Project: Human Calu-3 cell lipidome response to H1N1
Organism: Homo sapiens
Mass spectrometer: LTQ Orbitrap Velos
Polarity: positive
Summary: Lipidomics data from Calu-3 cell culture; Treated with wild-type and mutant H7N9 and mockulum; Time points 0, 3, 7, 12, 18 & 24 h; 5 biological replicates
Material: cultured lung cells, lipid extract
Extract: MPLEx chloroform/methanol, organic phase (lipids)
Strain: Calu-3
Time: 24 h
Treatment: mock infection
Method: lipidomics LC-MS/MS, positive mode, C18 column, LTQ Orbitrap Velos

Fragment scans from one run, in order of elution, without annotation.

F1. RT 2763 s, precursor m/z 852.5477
-----
184.0445, 8%;
634.2581, 19%;
674.6228, 22%;
736.6338, 17%;
757.9559, 17%;
765.3395, 11%;
793.8129, 54%;
815.8552, 42%;
821.4874, 19%;
834.6986, 100%
-----

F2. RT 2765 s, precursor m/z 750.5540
-----
184.1032, 65%;
387.3681, 67%;
463.2805, 100%;
494.3302, 69%;
588.4747, 61%;
609.6796, 100%;
626.7050, 87%;
677.4092, 44%;
731.8203, 66%;
733.4261, 65%
-----

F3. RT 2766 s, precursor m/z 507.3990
-----
235.1354, 8%;
253.1386, 6%;
355.2074, 11%;
395.1418, 9%;
429.4950, 9%;
447.3062, 7%;
449.1590, 10%;
477.3284, 6%;
489.4410, 100%;
490.2650, 21%
-----

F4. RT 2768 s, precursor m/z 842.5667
-----
97.0271, 2%;
184.0706, 23%;
250.2493, 9%;
256.2601, 2%;
262.2490, 100%;
280.2589, 11%;
488.4726, 1%;
500.4757, 3%;
502.4895, 4%;
518.4865, 6%
-----

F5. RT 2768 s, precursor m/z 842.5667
-----
256.2216, 6%;
262.2600, 76%;
500.5065, 100%;
502.7105, 12%;
518.4725, 92%;
519.3456, 9%;
622.4592, 8%;
662.4066, 18%;
680.6923, 89%;
824.6545, 11%
-----

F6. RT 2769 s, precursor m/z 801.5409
-----
184.0418, 46%;
513.3486, 14%;
615.7247, 12%;
629.6732, 13%;
704.7533, 13%;
712.9376, 16%;
742.5468, 17%;
745.5474, 15%;
765.6663, 45%;
783.7751, 100%
-----

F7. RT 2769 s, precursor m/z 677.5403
-----
124.9979, 2%;
184.0705, 100%;
185.0740, 28%;
186.0748, 13%
-----

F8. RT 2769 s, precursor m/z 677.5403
-----
184.0443, 100%;
185.0296, 22%;
185.9681, 26%;
228.1131, 8%;
310.3587, 10%;
323.3423, 10%;
617.2404, 6%;
621.1752, 9%;
634.4705, 11%;
659.4973, 39%
-----

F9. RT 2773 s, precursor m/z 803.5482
-----
184.0464, 21%;
219.0923, 95%;
220.0901, 60%;
221.1245, 20%;
562.3213, 5%;
729.4045, 5%;
730.4172, 21%;
773.2115, 5%;
785.6946, 41%;
786.4841, 100%
-----

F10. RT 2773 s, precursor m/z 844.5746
-----
184.0233, 7%;
502.5357, 22%;
573.5344, 7%;
659.6937, 41%;
672.5479, 53%;
682.8097, 9%;
732.4838, 14%;
788.5787, 100%;
826.6812, 24%;
827.6053, 8%
-----

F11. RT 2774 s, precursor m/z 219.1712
-----
83.0928, 7%;
137.0269, 5%;
145.0425, 26%;
162.0950, 5%;
163.1901, 7%;
177.1308, 13%;
178.0266, 11%;
201.1894, 51%;
203.0363, 100%
-----

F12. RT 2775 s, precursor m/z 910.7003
-----
107.0843, 6%;
179.9408, 5%;
184.0706, 35%;
203.0493, 7%;
283.0146, 100%;
284.0185, 42%;
285.0189, 54%;
286.0212, 7%;
493.9991, 5%;
845.6335, 5%
-----

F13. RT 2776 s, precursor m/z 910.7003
-----
283.0733, 20%;
284.0891, 6%;
285.0566, 6%;
626.6516, 5%;
628.5540, 11%;
648.6111, 38%;
649.5878, 40%;
650.5780, 100%;
693.4014, 4%;
892.7124, 8%
-----

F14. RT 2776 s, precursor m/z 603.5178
-----
93.0687, 30%;
95.0843, 100%;
96.0876, 36%;
97.1000, 33%;
109.0997, 56%;
110.1031, 25%;
121.0995, 46%;
123.1152, 37%;
135.1149, 39%;
603.5182, 96%
-----

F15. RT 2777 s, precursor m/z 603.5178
-----
247.3032, 18%;
264.1948, 31%;
265.2145, 100%;
266.2937, 45%;
319.3984, 20%;
320.3838, 82%;
321.3388, 34%;
322.3514, 26%;
529.6097, 34%;
547.9269, 18%
-----

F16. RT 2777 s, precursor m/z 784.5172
-----
163.1091, 3%;
184.0705, 100%;
203.1396, 5%;
219.1710, 23%;
220.1746, 12%;
260.1604, 4%;
261.1636, 3%;
346.1739, 3%;
347.1794, 2%;
437.3300, 3%
-----

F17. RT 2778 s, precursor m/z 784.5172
-----
184.0047, 100%;
444.9738, 13%;
458.5257, 15%;
459.3687, 21%;
501.1006, 40%;
503.5238, 17%;
566.5035, 88%;
686.6376, 39%;
728.5293, 54%;
766.7471, 37%
-----

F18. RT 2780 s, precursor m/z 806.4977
-----
152.0046, 63%;
164.0043, 1%;
184.0706, 13%;
185.0742, 2%;
219.1711, 55%;
241.1528, 45%;
270.1788, 2%;
370.1689, 100%;
588.3324, 37%;
806.4963, 81%
-----

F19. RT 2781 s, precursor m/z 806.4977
-----
241.1092, 7%;
370.1728, 53%;
588.3764, 100%
-----

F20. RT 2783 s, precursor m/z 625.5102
-----
91.0531, 32%;
95.0843, 45%;
105.0686, 26%;
109.0997, 28%;
119.0839, 35%;
121.0995, 31%;
133.0993, 25%;
135.1149, 31%;
339.2846, 100%;
625.5095, 42%
-----

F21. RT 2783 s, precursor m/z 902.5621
-----
484.3625, 37%;
563.2904, 38%;
574.4006, 36%;
642.4661, 38%;
717.6327, 49%;
800.6628, 33%;
842.6154, 94%;
843.3870, 32%;
884.5961, 98%;
885.7504, 100%
-----

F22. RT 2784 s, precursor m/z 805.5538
-----
184.0553, 4%;
241.1360, 10%;
370.1759, 54%;
587.7488, 4%;
588.3875, 100%;
589.6436, 1%;
787.6799, 1%
-----

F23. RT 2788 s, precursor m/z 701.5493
-----
183.9737, 100%;
484.3404, 3%;
518.5282, 3%;
519.7667, 1%;
641.3470, 2%;
642.4417, 26%;
643.4409, 4%;
683.5480, 13%;
684.5373, 1%;
701.5431, 3%
-----

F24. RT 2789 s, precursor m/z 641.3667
-----
195.0407, 18%;
517.5215, 100%;
581.5539, 7%;
582.5743, 10%;
583.4687, 9%;
595.8693, 6%;
598.4531, 10%;
605.5270, 11%;
623.5755, 44%;
624.4137, 12%
-----

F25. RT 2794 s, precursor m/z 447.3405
-----
83.0891, 1%;
85.1000, 13%;
99.0478, 11%;
141.0413, 75%;
149.0421, 2%;
167.0855, 1%;
287.1701, 1%;
289.0857, 100%;
307.1963, 34%
-----

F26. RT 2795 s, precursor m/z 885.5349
-----
184.0705, 20%;
193.1266, 3%;
265.0045, 3%;
283.0149, 100%;
284.0182, 29%;
285.0198, 16%;
339.2827, 6%;
602.5151, 5%;
603.5146, 19%;
625.5078, 15%
-----

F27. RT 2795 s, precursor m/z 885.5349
-----
282.9750, 35%;
283.9706, 10%;
285.0660, 7%;
547.3130, 5%;
602.6390, 7%;
603.5161, 14%;
623.6180, 5%;
624.5472, 9%;
625.5419, 100%;
867.6106, 6%
-----

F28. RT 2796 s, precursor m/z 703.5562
-----
184.0166, 100%;
185.0163, 26%;
186.0089, 10%;
485.3561, 1%;
643.4504, 2%;
644.4346, 4%;
684.6692, 1%;
685.5945, 17%;
686.4698, 1%
-----

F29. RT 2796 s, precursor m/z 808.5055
-----
152.0047, 8%;
219.1714, 4%;
241.1531, 4%;
242.1563, 3%;
370.1692, 12%;
371.1724, 14%;
372.1744, 6%;
589.3354, 8%;
590.3391, 10%;
808.5036, 100%
-----

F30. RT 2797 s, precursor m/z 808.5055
-----
241.1093, 8%;
242.1137, 6%;
370.1300, 35%;
371.1760, 49%;
372.1759, 19%;
588.3800, 21%;
589.3690, 89%;
590.3795, 100%;
749.6420, 5%;
790.5957, 7%
-----

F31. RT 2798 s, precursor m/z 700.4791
-----
146.9798, 100%;
184.0708, 13%;
211.2023, 1%;
337.2694, 1%;
413.2012, 4%;
450.2922, 1%;
495.4337, 46%;
517.4156, 77%;
641.4064, 52%;
700.4791, 28%
-----

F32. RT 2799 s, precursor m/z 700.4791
-----
184.1143, 2%;
450.3036, 2%;
495.4207, 4%;
496.9022, 2%;
517.5483, 14%;
518.4672, 3%;
639.6074, 2%;
641.5148, 100%;
642.4425, 44%;
683.6260, 2%
-----

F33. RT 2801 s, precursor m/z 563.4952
-----
93.0687, 18%;
95.0844, 100%;
97.1000, 36%;
107.0842, 17%;
109.0998, 57%;
111.1154, 15%;
121.0995, 43%;
123.1152, 23%;
135.1149, 37%;
149.1302, 12%
-----

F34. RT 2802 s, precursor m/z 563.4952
-----
123.0838, 16%;
239.2490, 56%;
240.2741, 9%;
251.2073, 100%;
252.2155, 27%;
265.2049, 14%;
339.3812, 29%;
423.1697, 12%;
489.5356, 11%;
545.3514, 11%
-----

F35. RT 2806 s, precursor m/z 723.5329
-----
146.9797, 14%;
184.0706, 4%;
500.4749, 2%;
518.4854, 3%;
540.4669, 100%;
664.4578, 37%;
723.5331, 3%
-----

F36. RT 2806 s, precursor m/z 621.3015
-----
147.1147, 31%;
215.1397, 32%;
223.0485, 49%;
271.2017, 50%;
279.1105, 38%;
377.0863, 22%;
433.1479, 100%;
453.1164, 29%;
509.1777, 27%;
621.3000, 99%
-----

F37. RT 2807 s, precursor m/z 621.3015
-----
215.1144, 5%;
241.1781, 10%;
271.2186, 16%;
279.1054, 7%;
335.1841, 12%;
433.1523, 24%;
453.1042, 5%;
509.2813, 30%;
565.2348, 100%;
603.5654, 4%
-----

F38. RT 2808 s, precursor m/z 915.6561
-----
469.4580, 100%;
653.6273, 3%;
745.6903, 3%;
770.5847, 10%;
841.7842, 3%;
855.7266, 9%;
856.8689, 4%;
879.9235, 5%;
896.8660, 3%;
897.5439, 8%
-----

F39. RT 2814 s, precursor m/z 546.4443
-----
100.1108, 100%;
121.0631, 5%;
133.0840, 20%;
165.0882, 8%;
177.1092, 4%;
209.1121, 4%;
247.2011, 6%;
291.2272, 13%;
403.2278, 3%;
426.3968, 5%
-----

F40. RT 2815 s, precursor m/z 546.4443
-----
263.2630, 7%;
403.1848, 6%;
406.1672, 5%;
410.3469, 5%;
440.2494, 7%;
486.3181, 6%;
510.6955, 8%;
528.6174, 49%;
529.4650, 100%;
537.4387, 8%
-----

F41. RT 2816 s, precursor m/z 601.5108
-----
93.0687, 22%;
95.0843, 61%;
97.0999, 20%;
107.0841, 20%;
109.0997, 45%;
121.0995, 30%;
123.1152, 22%;
135.1149, 23%;
163.1457, 15%;
601.5101, 100%
-----

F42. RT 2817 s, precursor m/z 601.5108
-----
149.1024, 20%;
263.2394, 41%;
265.2515, 40%;
289.2694, 21%;
313.2813, 19%;
319.3258, 52%;
339.2891, 100%;
345.3596, 71%;
527.5775, 40%;
545.6685, 17%
-----

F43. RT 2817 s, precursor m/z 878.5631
-----
646.5804, 39%;
679.4530, 41%;
696.5093, 40%;
791.5206, 100%;
793.4856, 21%;
819.7826, 76%;
822.7664, 33%;
843.8044, 35%;
860.5859, 61%;
865.7573, 35%
-----

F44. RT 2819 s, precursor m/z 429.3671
-----
98.9830, 6%;
163.1095, 21%;
165.0887, 99%;
177.0885, 7%;
191.1038, 9%;
205.1194, 14%;
219.1349, 11%;
233.1502, 7%;
401.3361, 7%;
429.3665, 100%
-----

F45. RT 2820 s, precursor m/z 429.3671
-----
163.1014, 17%;
165.0632, 100%;
175.0939, 8%;
191.0667, 6%;
205.1022, 25%;
219.1428, 11%;
318.9452, 29%;
359.3594, 6%;
401.3768, 32%;
411.3982, 35%
-----

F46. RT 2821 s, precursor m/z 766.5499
-----
183.9923, 27%;
341.3226, 11%;
364.3841, 6%;
403.2789, 7%;
583.4327, 7%;
625.5718, 100%;
668.4810, 5%;
707.6228, 9%;
748.5634, 17%;
749.5389, 29%
-----

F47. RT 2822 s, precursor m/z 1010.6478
-----
506.6079, 26%;
564.5142, 8%;
668.6685, 9%;
848.3202, 13%;
950.7551, 12%;
957.8195, 7%;
968.4932, 7%;
975.0597, 16%;
992.7249, 100%;
993.7147, 16%
-----

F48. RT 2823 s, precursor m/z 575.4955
-----
95.0843, 60%;
97.0999, 21%;
107.0841, 12%;
109.0997, 41%;
121.0995, 31%;
123.1151, 24%;
135.1149, 27%;
137.1305, 13%;
149.1302, 14%;
575.4951, 100%
-----

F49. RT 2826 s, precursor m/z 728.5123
-----
183.9836, 100%;
185.0239, 25%;
511.3166, 77%;
670.6252, 13%;
672.4742, 11%;
687.4399, 17%;
688.4365, 9%;
709.7731, 15%;
711.5807, 23%;
714.3722, 9%
-----

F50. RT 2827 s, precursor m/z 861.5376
-----
602.6196, 100%;
617.3890, 11%;
677.7335, 15%;
700.6115, 17%;
724.7494, 12%;
775.5590, 12%;
777.7445, 16%;
840.2374, 13%;
844.7439, 89%;
845.7737, 25%
-----

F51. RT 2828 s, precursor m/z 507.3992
-----
194.9243, 23%;
251.2818, 29%;
253.1087, 18%;
283.1709, 23%;
289.2799, 32%;
445.3135, 44%;
447.3362, 29%;
462.3178, 25%;
463.3530, 22%;
489.3578, 100%
-----

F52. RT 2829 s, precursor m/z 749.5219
-----
184.0624, 88%;
313.2755, 100%;
339.1237, 99%;
496.4116, 66%;
539.2728, 21%;
552.3467, 23%;
689.4736, 22%;
691.4895, 45%;
713.6580, 48%;
731.1075, 60%
-----

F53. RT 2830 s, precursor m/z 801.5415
-----
184.1111, 35%;
219.1290, 100%;
616.3563, 21%;
725.8033, 20%;
727.6656, 24%;
738.5410, 19%;
741.4435, 17%;
742.4011, 18%;
783.6718, 95%;
784.6340, 56%
-----

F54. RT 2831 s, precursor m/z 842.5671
-----
500.6618, 80%;
518.5579, 100%;
524.6678, 26%;
643.2940, 35%;
684.4694, 25%;
700.6256, 31%;
734.5933, 46%;
782.4747, 53%;
794.3165, 27%;
824.7576, 40%
-----

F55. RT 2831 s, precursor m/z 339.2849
-----
95.0844, 19%;
97.1000, 14%;
107.0841, 6%;
109.0998, 14%;
111.1154, 6%;
121.0995, 15%;
135.1149, 15%;
149.1304, 8%;
265.2487, 6%;
339.2846, 100%
-----

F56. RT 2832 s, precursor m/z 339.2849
-----
121.1265, 17%;
125.1223, 8%;
135.1052, 35%;
137.0482, 12%;
165.1923, 21%;
177.1491, 8%;
191.2247, 16%;
205.2371, 8%;
265.2740, 100%;
266.2642, 14%
-----

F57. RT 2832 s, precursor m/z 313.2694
-----
95.0843, 12%;
97.1000, 4%;
103.0740, 2%;
109.0998, 9%;
123.1152, 5%;
137.1304, 2%;
221.2233, 1%;
239.2333, 5%;
257.2438, 14%;
313.2693, 100%
-----

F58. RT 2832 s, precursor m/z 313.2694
-----
81.0986, 8%;
94.9996, 20%;
99.1372, 3%;
123.1390, 13%;
165.1392, 3%;
221.2021, 8%;
237.2809, 3%;
256.0127, 4%;
257.3235, 100%;
295.2332, 5%
-----

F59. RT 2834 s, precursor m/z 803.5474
-----
184.1091, 80%;
185.0217, 16%;
219.1726, 15%;
220.1560, 22%;
549.7186, 11%;
702.5200, 16%;
744.5483, 18%;
759.4478, 20%;
785.5809, 100%;
786.6586, 28%
-----

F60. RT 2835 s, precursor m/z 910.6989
-----
283.0645, 39%;
628.5100, 32%;
647.6884, 52%;
648.7178, 56%;
649.7349, 61%;
650.6494, 100%;
729.5608, 17%;
892.7349, 35%;
893.4503, 31%;
902.2317, 20%
-----
